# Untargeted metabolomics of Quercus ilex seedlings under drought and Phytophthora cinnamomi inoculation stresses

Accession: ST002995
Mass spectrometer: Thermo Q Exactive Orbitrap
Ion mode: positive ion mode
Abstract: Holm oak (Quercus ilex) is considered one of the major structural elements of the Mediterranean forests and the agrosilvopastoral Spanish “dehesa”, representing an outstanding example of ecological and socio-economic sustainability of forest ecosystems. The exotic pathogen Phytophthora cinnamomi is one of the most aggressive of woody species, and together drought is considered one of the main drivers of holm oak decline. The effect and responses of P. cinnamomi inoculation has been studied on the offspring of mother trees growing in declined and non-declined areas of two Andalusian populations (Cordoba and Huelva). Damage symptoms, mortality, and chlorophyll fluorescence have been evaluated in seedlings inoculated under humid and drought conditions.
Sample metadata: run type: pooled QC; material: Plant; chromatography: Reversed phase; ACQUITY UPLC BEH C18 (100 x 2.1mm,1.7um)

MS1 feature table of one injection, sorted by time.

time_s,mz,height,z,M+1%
24,177.9665,1.6e6,-,-
24,130.0039,1.5e6,-,-
24,240.9167,1.3e6,-,-
24,223.9886,7.4e6,1,21
24,198.9395,6.9e6,1,13
24,152.0092,6.4e6,-,-
24,158.9719,5.7e6,-,-
24,184.9595,4.9e6,-,-
24,382.9274,4.8e6,-,-
24,231.0346,4.4e6,-,-
24,217.9506,4.0e6,1,18
24,183.9625,3.8e6,-,-
24,398.9052,3.2e6,1,37
24,222.9783,3.0e6,-,-
24,181.0015,2.8e6,-,-
24,496.9077,2.6e6,-,-
24,328.9685,2.6e6,1,33
24,70.9976,2.4e6,-,-
24,188.0400,2.0e6,-,-
24,108.9619,1.9e6,-,-
24,247.9033,1.8e6,-,-
24,498.9066,1.7e6,1,52
24,205.0040,1.7e6,-,-
24,124.0242,1.6e6,-,-
24,470.9116,1.6e6,-,-
24,84.0111,1.5e6,-,-
24,284.9251,1.5e6,-,-
24,316.9509,1.5e6,-,-
24,497.9090,1.4e6,-,-
24,254.9322,1.4e6,-,-
24,385.9264,1.3e6,-,-
24,302.9357,1.3e6,-,-
25,143.9965,1.2e7,-,-
25,160.0451,1.1e7,1,15
25,248.9763,9.6e6,1,14
25,152.0456,9.4e6,1,14
25,256.0148,8.3e6,1,25
25,163.9872,7.7e6,-,-
25,117.9455,7.4e6,-,-
25,73.0132,6.5e6,-,-
25,166.0247,6.2e6,1,19
25,135.9561,5.6e6,-,-
25,236.9939,5.6e6,-,-
25,263.9518,5.1e6,-,-
25,249.9361,4.8e6,-,-
25,93.0214,4.2e6,-,-
25,174.0608,3.7e6,-,-
25,330.9305,3.2e6,-,-
25,401.9392,3.1e6,-,-
25,88.9524,2.9e6,-,-
25,166.9862,2.7e6,-,-
25,170.0295,2.4e6,-,-
25,141.0136,2.4e6,-,-
25,344.9462,2.3e6,-,-
25,415.9550,2.3e6,-,-
25,262.9919,2.2e6,-,-
25,118.0346,2.1e6,-,-
25,416.9513,2.1e6,-,-
25,138.9912,1.9e6,-,-
25,277.9675,1.9e6,-,-
25,251.0097,1.8e6,-,-
25,208.9886,1.8e6,-,-
25,304.9687,1.7e6,-,-
25,99.9348,1.6e6,-,-
25,240.9525,1.6e6,-,-
25,254.9416,1.6e6,-,-
25,112.9666,1.4e6,-,-
25,300.9738,7.4e6,1,33
25,127.0342,5.2e6,-,-
25,167.0580,3.8e6,-,-
25,251.1597,3.3e6,-,-
25,346.9792,1.6e6,-,-
25,89.1071,1.6e6,-,-
25,130.0860,6.5e6,-,-
25,199.1074,2.7e6,-,-
26,189.1594,4.4e6,-,-
26,154.9795,2.1e6,-,-
26,164.0737,1.8e6,-,-
26,228.9088,1.7e6,-,-
26,192.9922,1.6e6,-,-
26,402.8982,1.6e6,-,-
26,168.9955,1.4e6,-,-
26,265.0758,1.3e6,-,-
26,304.8918,1.1e7,-,-
26,320.8656,1.1e7,-,-
26,235.0564,8.8e6,-,-
26,236.9043,7.8e6,-,-
26,288.9179,7.6e6,-,-
26,251.0303,7.3e6,-,-
26,204.9567,4.9e6,-,-
26,220.9303,3.6e6,-,-
26,272.9435,2.6e6,-,-
26,206.8856,1.0e7,-,-
26,197.1007,9.3e6,1,6
26,342.8602,6.7e6,-,-
26,276.8710,6.6e6,-,-
26,410.8475,5.7e6,-,-
26,326.8863,5.2e6,-,-
26,226.9511,4.6e6,-,-
26,478.8348,4.0e6,-,-
26,260.8971,3.7e6,-,-
26,394.8736,3.7e6,-,-
26,358.8341,3.4e6,-,-
26,158.9637,2.9e6,-,-
26,185.0417,2.8e6,-,-
26,218.0422,2.6e6,-,-
26,310.9124,2.4e6,-,-
26,319.0176,1.6e6,-,-
27,287.0135,8.1e6,-,-
27,208.9722,6.9e6,-,-
27,262.0683,1.7e6,-,-
27,192.9983,1.2e7,-,-
27,233.0503,8.8e6,-,-
27,106.0495,7.3e6,-,-
27,177.0243,6.6e6,-,-
27,225.0341,5.5e6,-,-
27,174.8955,2.9e6,-,-
27,196.8776,2.4e6,-,-
27,180.9035,2.3e6,-,-
27,142.9477,2.2e6,-,-
27,171.0835,1.2e7,-,-
27,258.0942,1.1e7,-,-
27,169.0580,8.1e6,-,-
27,185.0320,7.6e6,-,-
27,122.0809,7.3e6,-,-
27,282.0865,4.0e6,-,-
27,158.9216,3.3e6,-,-
27,110.0710,2.3e6,-,-
27,173.0144,2.2e6,-,-
27,158.0921,1.9e6,-,-
27,369.0970,1.6e6,-,-
28,337.1711,9.9e6,-,-
28,116.0340,9.5e6,-,-
28,351.1464,7.6e6,-,-
28,335.1517,7.4e6,-,-
28,86.0598,4.7e6,-,-
28,221.0416,4.6e6,-,-
28,176.1160,4.3e6,-,-
28,293.0839,3.8e6,-,-
28,224.1123,3.8e6,-,-
28,235.0209,3.3e6,-,-
28,88.0390,3.3e6,-,-
28,309.0577,2.9e6,-,-
28,385.0915,2.3e6,-,-
28,152.0914,2.0e6,-,-
28,414.0445,1.3e6,-,-
28,277.1501,1.3e6,-,-
28,270.1178,1.1e7,-,-
28,181.0702,1.0e7,-,-
28,189.0365,8.5e6,-,-
28,87.0551,6.2e6,-,-
28,254.1229,6.1e6,-,-
28,439.1413,5.2e6,-,-
28,258.1097,4.2e6,-,-
28,455.1151,4.2e6,-,-
28,275.1232,3.8e6,-,-
28,213.0964,3.6e6,-,-
28,277.0316,3.5e6,-,-
28,304.1498,3.5e6,-,-
28,258.1444,3.2e6,-,-
28,289.1025,3.0e6,-,-
28,318.1290,2.6e6,-,-
28,343.1230,2.5e6,-,-
28,74.0233,2.5e6,-,-
28,250.1643,2.5e6,-,-
28,265.1025,2.4e6,-,-
28,256.1018,2.4e6,-,-
28,460.1653,2.3e6,-,-
28,321.1397,2.0e6,-,-
28,474.1806,1.8e6,-,-
28,118.0608,1.7e6,-,-
28,277.1388,1.3e6,-,-
28,87.0438,1.1e7,-,-
28,84.0441,1.0e7,-,-
28,252.1072,9.9e6,-,-
28,183.0859,8.0e6,-,-
28,176.1025,7.6e6,-,-
28,337.1104,7.3e6,-,-
28,73.0282,6.9e6,-,-
28,81.0333,6.4e6,-,-
28,234.0967,5.6e6,-,-
28,143.0700,5.5e6,-,-
28,141.0655,5.3e6,-,-
28,527.1571,5.2e6,-,-
28,261.0575,5.2e6,-,-
28,159.0760,4.7e6,-,-
28,225.1076,4.6e6,-,-
28,475.1758,4.6e6,-,-
28,291.1068,4.5e6,-,-
28,342.1389,3.7e6,-,-
28,277.1024,3.6e6,-,-
28,476.1602,3.6e6,-,-
28,268.1026,3.5e6,-,-
28,344.1544,3.3e6,-,-
28,225.0153,3.3e6,-,-
28,125.0594,3.2e6,-,-
28,273.0964,3.2e6,-,-
28,141.0543,3.0e6,-,-
28,221.1127,2.8e6,-,-
28,543.1312,2.7e6,-,-
